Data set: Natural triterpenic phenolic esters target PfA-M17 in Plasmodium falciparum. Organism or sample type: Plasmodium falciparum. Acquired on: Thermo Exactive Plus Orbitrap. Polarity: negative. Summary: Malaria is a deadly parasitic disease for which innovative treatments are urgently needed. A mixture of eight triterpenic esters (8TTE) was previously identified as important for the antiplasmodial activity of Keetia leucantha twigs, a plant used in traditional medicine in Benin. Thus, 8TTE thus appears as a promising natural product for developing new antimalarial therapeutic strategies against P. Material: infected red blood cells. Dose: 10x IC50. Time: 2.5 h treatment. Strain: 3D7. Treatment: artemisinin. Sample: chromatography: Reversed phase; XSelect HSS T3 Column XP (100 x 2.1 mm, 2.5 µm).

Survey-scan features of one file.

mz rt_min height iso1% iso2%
330.183 19.09 1.0e6 - -
310.165 19.09 9.8e5 - -
457.327 19.09 9.7e5 - -
455.311 19.09 9.6e5 26 -
549.389 19.09 7.4e5 - -
315.180 19.09 6.9e5 - -
384.310 19.09 5.4e5 - -
568.394 19.09 5.2e5 - -
550.384 19.09 4.7e5 - -
535.373 19.09 4.6e5 - -
513.425 19.09 4.6e5 - -
309.254 19.09 3.8e5 - -
437.300 19.09 3.7e5 - -
608.388 19.10 1.0e6 31 -
436.305 19.10 9.1e5 29 -
521.358 19.10 8.0e5 - -
521.394 19.10 4.6e5 - -
579.508 19.10 4.0e5 - -
339.227 19.11 2.5e6 21 -
382.258 19.11 1.3e6 - -
262.180 19.11 7.0e5 - -
353.316 19.11 5.0e5 - -
353.207 19.11 3.9e5 - -
412.269 19.12 2.8e6 24 -
385.306 19.12 2.4e6 25 -
537.389 19.12 1.4e6 26 -
471.342 19.12 1.2e6 27 -
353.280 19.12 1.0e6 - -
408.310 19.12 9.1e5 - -
275.185 19.12 9.0e5 - -
611.389 19.12 7.5e5 35 -
368.298 19.12 5.8e5 - -
665.436 19.12 5.5e5 - -
314.187 19.12 4.5e5 - -
625.368 19.12 4.3e5 - -
314.232 19.13 1.5e6 23 -
301.220 19.13 1.4e6 - -
509.394 19.13 1.2e6 32 -
399.248 19.13 1.2e6 22 -
577.420 19.13 8.4e5 - -
302.188 19.13 7.4e5 - -
605.415 19.13 6.9e5 - -
571.394 19.13 6.1e5 - -
394.222 19.13 6.1e5 - -
493.363 19.13 5.8e5 - -
422.290 19.13 4.9e5 - -
487.373 19.13 4.5e5 - -
374.243 19.14 2.6e6 - -
559.394 19.14 1.9e6 35 -
629.399 19.14 1.8e6 32 -
551.405 19.14 1.3e6 - -
523.373 19.14 1.1e6 27 -
513.352 19.14 7.9e5 - -
523.410 19.14 7.3e5 - -
458.311 19.14 6.9e5 - -
538.384 19.14 5.8e5 - -
385.233 19.14 4.9e5 - -
302.232 19.14 4.9e5 - -
599.426 19.14 4.3e5 - -
413.337 19.14 4.3e5 - -
617.425 19.14 4.2e5 - -
322.274 19.14 4.1e5 - -
670.462 19.14 3.9e5 - -
351.204 19.14 3.7e5 - -
685.451 19.14 3.7e5 - -
288.217 19.15 3.4e6 18 -
352.188 19.15 2.8e6 16 33
375.248 19.15 2.6e6 16 -
380.243 19.15 2.4e6 23 -
601.405 19.15 2.4e6 35 -
386.326 19.15 1.6e6 22 -
573.410 19.15 1.6e6 30 -
627.420 19.15 1.4e6 37 -
543.363 19.15 1.4e6 26 -
372.218 19.15 9.9e5 - -
591.399 19.15 9.1e5 - -
542.415 19.15 8.7e5 - -
556.431 19.15 6.6e5 - -
404.264 19.15 5.4e5 - -
362.217 19.15 4.2e5 - -
348.238 19.15 3.9e5 - -
312.208 19.15 3.8e5 - -
584.426 19.15 1.4e6 30 -
279.207 19.15 1.3e6 - -
251.175 19.15 1.1e6 - -
265.143 19.15 7.3e5 - -
303.228 19.15 6.5e5 - -
346.203 19.15 5.1e5 - -
399.357 19.15 4.8e5 - -
600.419 19.15 3.8e5 - -
313.212 19.16 2.3e6 18 -
331.178 19.16 1.1e6 - -
293.175 19.16 9.2e5 - -
327.180 19.16 9.1e5 - -
552.400 19.16 8.1e5 38 -
337.207 19.16 6.9e5 - -
580.394 19.16 6.7e5 - -
585.410 19.16 6.6e5 - -
671.436 19.16 6.4e5 - -
401.337 19.17 3.6e6 24 -
